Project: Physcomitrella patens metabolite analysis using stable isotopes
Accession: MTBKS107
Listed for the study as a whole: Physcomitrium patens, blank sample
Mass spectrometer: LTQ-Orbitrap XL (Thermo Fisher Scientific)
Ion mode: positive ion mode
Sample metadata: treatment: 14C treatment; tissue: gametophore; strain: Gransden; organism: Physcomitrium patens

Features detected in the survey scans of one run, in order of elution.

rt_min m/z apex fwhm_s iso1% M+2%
16.73 380.146 8.3e4 10 37 -
16.73 954.368 4.7e4 10 56 -
16.73 361.113 4.2e4 10 - -
16.73 362.116 3.5e4 10 - -
16.73 199.060 3.2e4 10 - -
16.73 477.688 3.1e4 12 - -
16.73 428.213 3.0e4 12 - -
16.77 350.135 7.9e4 19 - -
16.77 351.138 6.8e4 19 - -
16.77 352.142 4.1e4 19 - -
16.77 444.244 3.6e4 7 - -
16.81 376.124 2.3e5 10 - -
16.81 344.183 1.9e5 10 - -
16.81 377.127 1.7e5 10 38 12
16.81 163.096 9.9e4 10 - -
16.81 325.149 9.3e4 10 - -
16.81 469.175 8.7e4 10 - -
16.81 468.171 8.3e4 10 - -
16.81 345.186 7.8e4 10 - -
16.81 470.178 6.0e4 10 50 19
16.81 326.153 6.0e4 10 - -
16.81 210.551 4.2e4 10 - -
16.81 370.207 4.1e4 7 - -
16.81 404.155 4.0e4 10 - -
16.81 346.189 3.9e4 7 - -
16.81 164.100 3.5e4 7 - -
16.85 310.184 1.2e5 10 - -
16.85 309.181 1.1e5 10 - -
16.85 311.188 9.8e4 10 - -
16.85 312.191 5.1e4 10 - -
16.85 522.182 3.0e4 10 - -
16.90 413.142 2.1e5 10 - -
16.90 414.145 1.6e5 10 - -
16.90 415.148 1.0e5 10 45 -
16.90 299.100 5.6e4 7 - -
16.90 298.097 5.2e4 7 - -
16.90 300.104 3.7e4 7 - -
16.98 182.985 1.9e5 45 - -
16.98 368.127 1.4e5 9 - -
16.98 412.182 1.1e5 9 - -
16.98 413.185 1.1e5 9 42 11
16.98 369.130 6.4e4 9 - -
16.98 414.161 4.7e4 12 - -
16.98 415.164 4.1e4 12 - -
16.98 243.686 3.8e4 7 - -
16.98 422.046 3.5e4 9 - -
16.98 244.188 3.5e4 14 - -
16.98 486.365 3.2e4 7 - -
16.98 487.369 2.9e4 7 - -
17.02 171.149 1.3e5 23 - -
17.05 265.158 1.8e5 11 29 -
17.05 132.102 5.3e4 11 - -
17.05 448.194 4.6e4 9 - -
17.05 445.131 4.5e4 13 - -
17.05 449.197 3.0e4 9 - -
17.05 628.264 3.0e4 13 - -
17.08 436.342 7.2e4 52 - -
17.08 312.165 4.0e4 15 - -
17.08 463.164 3.0e4 8 47 -
17.12 158.003 1.3e5 50 - -
17.16 392.256 2.2e5 11 - -
17.16 391.253 2.1e5 11 - -
17.16 367.124 1.7e5 11 - -
17.16 393.259 1.6e5 11 - -
17.16 394.263 9.4e4 11 - -
17.16 349.113 7.6e4 9 - -
17.16 350.116 6.3e4 9 - -
17.16 369.130 6.0e4 11 30 -
17.16 395.266 4.8e4 11 - -
17.16 421.043 4.6e4 9 - -
17.16 422.046 3.8e4 9 - -
17.16 324.165 3.1e4 9 - -
17.20 196.632 1.7e5 9 - -
17.20 196.130 1.5e5 9 - -
17.20 197.635 7.2e4 9 - -
17.20 486.255 5.6e4 9 27 -
17.20 363.294 4.6e4 12 - -
17.20 198.137 3.7e4 9 - -
17.23 360.284 2.2e5 12 - -
17.23 181.050 2.0e5 10 - -
17.23 344.106 1.9e5 10 - -
17.23 361.287 1.4e5 12 - -
17.23 180.646 1.4e5 10 - -
17.23 345.109 9.5e4 10 - -
17.23 443.027 8.4e4 10 - -
17.23 362.291 7.9e4 12 - -
17.23 181.147 7.8e4 12 - -
17.23 444.031 6.6e4 10 - -
17.23 438.049 5.5e4 10 - -
17.23 182.053 4.8e4 10 - -
17.23 181.649 4.6e4 12 - -
17.23 163.039 4.4e4 11 - -
17.23 439.052 4.3e4 10 - -
17.23 346.113 3.8e4 10 - -
17.23 396.014 3.7e4 10 - -
17.23 445.034 3.5e4 10 - -
17.23 397.018 3.1e4 10 - -
17.35 513.229 9.5e4 7 - -
17.35 514.233 8.9e4 7 - -
17.35 515.236 7.0e4 7 - -
